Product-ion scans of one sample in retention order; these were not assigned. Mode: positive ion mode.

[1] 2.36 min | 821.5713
mass/charge: 104.1093 126.0906 262.0778 355.2845 487.2711 524.3739 525.3755 528.2411 546.3539 547.3598 548.3720 562.3224 565.3386 641.8914 693.4479 737.4401 821.5631
RelativeIntensity: 0.08 0.01 0.03 0.01 0.02 0.27 0.09 0.03 0.39 0.12 0.06 0.02 0.02 0.07 0.09 0.19 1.00

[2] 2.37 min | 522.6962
mass/charge: 104.1103 125.0036 184.0760 410.0801 459.2284 504.3338 504.4041 504.4247 505.2714 506.3760
RelativeIntensity: 0.39 0.16 1.00 0.24 0.25 0.57 0.46 0.13 0.26 0.13

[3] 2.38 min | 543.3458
mass/charge: 86.0985 104.1075 162.9463 184.0754 236.9866 240.1032 316.9510 323.2286 329.2074 341.3067 447.2256 447.2888 459.2195 477.2356 503.2486 504.8020 506.2879 506.3133 506.3622 513.8089 524.3714 543.3463
RelativeIntensity: 0.01 0.10 0.02 0.01 0.01 0.01 0.01 0.01 0.01 0.04 0.01 0.02 0.03 0.02 0.02 0.01 0.03 0.01 0.14 0.07 0.01 1.00

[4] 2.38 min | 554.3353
mass/charge: 104.1087 146.9875 147.0213 203.0116 223.0654 321.0272 355.0661 377.0995 433.1527 447.2162 453.1792 487.2893 496.3301 496.3537 503.2526 519.4006 537.1915 537.4187 539.1411 546.3529 546.3763 554.3398
RelativeIntensity: 0.24 0.10 0.15 0.16 0.17 0.79 0.31 0.77 0.31 0.17 0.13 0.26 0.18 0.18 0.14 0.18 1.00 0.15 0.15 0.40 0.11 1.00

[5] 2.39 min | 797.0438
mass/charge: 104.1065 184.0747 487.2806 506.3566 524.3719 546.3537 547.3600 797.0382
RelativeIntensity: 0.03 0.05 0.19 0.08 0.77 1.00 0.03 0.28

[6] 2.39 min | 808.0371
mass/charge: 487.2794 546.3522 808.0339
RelativeIntensity: 0.21 1.00 0.22

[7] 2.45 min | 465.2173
mass/charge: 119.0850 131.0849 167.0635 197.0764 220.1238 223.1464 225.0642 234.1441 235.1487 237.1633 251.1426 281.1112 299.1150 313.1386 331.1450 361.2033 403.2177 405.2178 465.2242
RelativeIntensity: 0.05 0.03 0.04 0.10 0.42 0.15 0.06 0.04 1.00 0.20 0.04 0.07 0.03 0.06 0.77 0.14 0.08 0.07 0.15

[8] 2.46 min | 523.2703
mass/charge: 59.0634 184.0723 235.1471 331.1445 361.2029 403.2138 419.2393 421.2274 459.4401 460.2312 463.1516 463.2217 469.4086 481.2325 481.2529 492.2978 501.2947 505.4286 523.2717
RelativeIntensity: 0.21 0.06 0.03 0.03 0.05 0.92 0.05 0.13 0.03 0.03 0.04 0.21 0.05 0.08 0.04 0.03 0.04 0.05 1.00

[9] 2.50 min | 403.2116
mass/charge: 149.0241 321.2100 339.2185 343.2002 343.2239 361.1938 403.2131
RelativeIntensity: 0.02 0.32 0.08 0.22 0.04 0.06 1.00

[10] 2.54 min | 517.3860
mass/charge: 127.1123 128.1164 155.1444 237.1466 239.1629 303.2328 321.2398 327.2536 328.2578 355.2846 356.2873
RelativeIntensity: 0.07 0.06 0.05 0.25 0.05 0.05 0.04 0.34 0.46 0.47 1.00

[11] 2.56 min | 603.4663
mass/charge: 321.2104 323.2744 339.2213 395.1711 439.1883 603.4637
RelativeIntensity: 1.00 0.04 0.20 0.07 0.04 0.97

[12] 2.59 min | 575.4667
mass/charge: 135.1190 161.1295 291.2362 305.2474 323.2655 389.3714 401.3886 403.3519 403.3604 413.3380 417.3706 417.3882 425.3469 461.3692 471.1950 475.3769 515.3312 521.4214 531.2646 557.4348 557.4599 575.4611
RelativeIntensity: 0.03 0.04 0.08 0.06 0.03 0.10 0.04 0.07 0.06 0.04 0.04 0.07 0.15 0.11 0.03 0.06 0.11 0.10 0.07 0.10 0.58 1.00

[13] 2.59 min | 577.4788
mass/charge: 83.0885 97.1018 109.1008 119.0820 139.1133 155.1420 184.0703 279.2267 375.3709 383.3045 391.3545 407.3172 435.1737 532.2675 532.2924 541.4448 559.4733 577.4779
RelativeIntensity: 0.02 0.03 0.02 0.01 0.01 0.02 0.02 0.05 0.07 0.03 0.10 0.03 0.03 0.09 0.18 0.09 0.38 1.00

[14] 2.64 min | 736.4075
mass/charge: 83.0908 100.1122 184.0710 637.2990 706.2688 714.2667 734.0830 736.4084
RelativeIntensity: 0.01 0.14 0.01 0.01 0.02 0.05 0.01 1.00

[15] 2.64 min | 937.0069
mass/charge: 219.1734 581.2510 583.3880 637.3080 638.3098 654.3334 919.5793
RelativeIntensity: 0.19 0.12 0.54 1.00 0.22 0.40 0.15

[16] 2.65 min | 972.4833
mass/charge: 581.2427 637.3046 654.3316 972.4830
RelativeIntensity: 0.14 1.00 0.31 0.19

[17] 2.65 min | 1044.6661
mass/charge: 195.1228 391.2835 391.3423 408.3675 581.2413 637.3021 654.3323 974.9310 975.9291 1044.6696
RelativeIntensity: 0.22 0.04 0.54 1.00 0.07 0.44 0.15 0.05 0.04 0.09

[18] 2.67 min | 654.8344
mass/charge: 337.0245 393.0871 469.1178 525.1802 581.2424 582.2476 637.3040 638.3113
RelativeIntensity: 0.09 0.08 0.05 0.26 0.79 0.10 1.00 0.29

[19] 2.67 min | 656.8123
mass/charge: 525.1790 526.1837 527.1857 581.2419 582.2447 583.2487 637.3047 638.3088 639.3112 654.3312 656.8095
RelativeIntensity: 0.04 0.04 0.09 0.15 0.12 0.40 0.39 0.03 1.00 0.05 0.08

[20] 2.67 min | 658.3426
mass/charge: 526.1882 528.1970 529.1790 581.2446 582.2479 583.2420 584.2506 585.2537 617.1807 637.3012 638.3101 639.3065 640.3143 641.3141 658.3506
RelativeIntensity: 0.04 0.05 0.04 0.03 0.05 0.05 0.11 0.29 0.03 0.09 0.18 0.15 0.12 1.00 0.11

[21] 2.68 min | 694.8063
mass/charge: 59.0651 525.1779 579.5334 581.2372 634.4281 634.4539 637.3013 656.2776 665.2735 665.2974 677.3890 686.2900 686.8156 694.8076
RelativeIntensity: 0.04 0.04 1.00 0.28 0.04 0.08 0.74 0.32 0.04 0.04 0.20 0.36 0.04 0.69

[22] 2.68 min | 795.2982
mass/charge: 581.2388 637.2982 654.3292 735.2717 753.2841 795.2919
RelativeIntensity: 0.03 0.26 0.08 1.00 0.24 0.06

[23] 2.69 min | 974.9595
mass/charge: 581.2421 637.3041 638.3068 639.3104 640.3152 654.3292 655.3335 659.2863 966.4473 974.9573
RelativeIntensity: 0.14 1.00 0.11 0.09 0.05 0.22 0.03 0.72 0.05 0.64

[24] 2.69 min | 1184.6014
mass/charge: 397.2008 531.2740 548.3000 637.3055 654.3276 1184.5978
RelativeIntensity: 0.05 1.00 0.11 0.09 0.03 0.49

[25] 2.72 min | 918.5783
mass/charge: 282.2789 581.2426 637.3050 918.5776
RelativeIntensity: 0.04 0.23 1.00 0.76

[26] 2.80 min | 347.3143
mass/charge: 89.0591 89.0654 98.9807 109.0972 139.0042 151.0983 199.0626 203.1688 220.9764 226.9694 264.9891 279.0970 286.9536 287.0097 287.2142 288.2871 302.9778 303.0209 306.2849 330.0775 330.2147 347.3098
RelativeIntensity: 0.21 0.04 0.07 0.05 0.18 0.42 0.22 0.09 0.37 0.23 0.14 0.22 0.07 0.04 0.19 0.26 0.21 0.08 0.27 0.04 0.20 1.00

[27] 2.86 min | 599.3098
mass/charge: 69.0467 119.0852 263.1200 397.1966 411.1890 531.2725 539.2438 599.3159
RelativeIntensity: 0.25 0.23 0.07 0.17 0.05 1.00 0.04 0.73

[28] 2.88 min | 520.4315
mass/charge: 135.1156 161.1333 163.1500 223.1709 239.1602 240.1593 251.1985 261.2212 279.2323 303.2395 391.2897 397.2988 467.3765 467.4015 485.3875 503.3137 503.4094 518.7663
RelativeIntensity: 0.04 0.03 0.04 0.04 0.26 0.07 0.14 0.03 0.19 0.04 0.04 0.03 0.08 0.05 0.09 0.10 1.00 0.03

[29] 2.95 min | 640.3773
mass/charge: 102.1280 340.2428 463.3750 536.2055 543.0669 543.1037 554.2490 566.2554 580.3230 587.4626 605.5103 620.4706 623.4521 623.5084 623.5419 640.3748
RelativeIntensity: 0.29 0.01 0.01 0.02 0.02 0.02 0.02 0.01 0.01 0.02 0.03 0.01 0.01 0.02 0.02 1.00

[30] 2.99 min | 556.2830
mass/charge: 159.0803 175.0152 207.0331 223.0627 224.0633 225.0606 266.9986 267.9950 268.9986 281.0503 283.0525 343.0192 355.0699 356.0701 357.0698 371.1013 372.1055 373.1010 483.1980 521.1368 539.1422 539.2552
RelativeIntensity: 0.21 0.06 0.05 0.22 0.08 0.13 0.11 0.05 0.14 0.11 0.13 0.05 0.20 0.14 0.55 0.37 0.19 0.95 0.12 0.06 0.17 1.00

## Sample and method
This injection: method: positive mode; run type: pooled QC
Data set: Metabolomics Workbench ST000699 - GNPS - Human vitreous amino acid & lipid analysis
Keywords: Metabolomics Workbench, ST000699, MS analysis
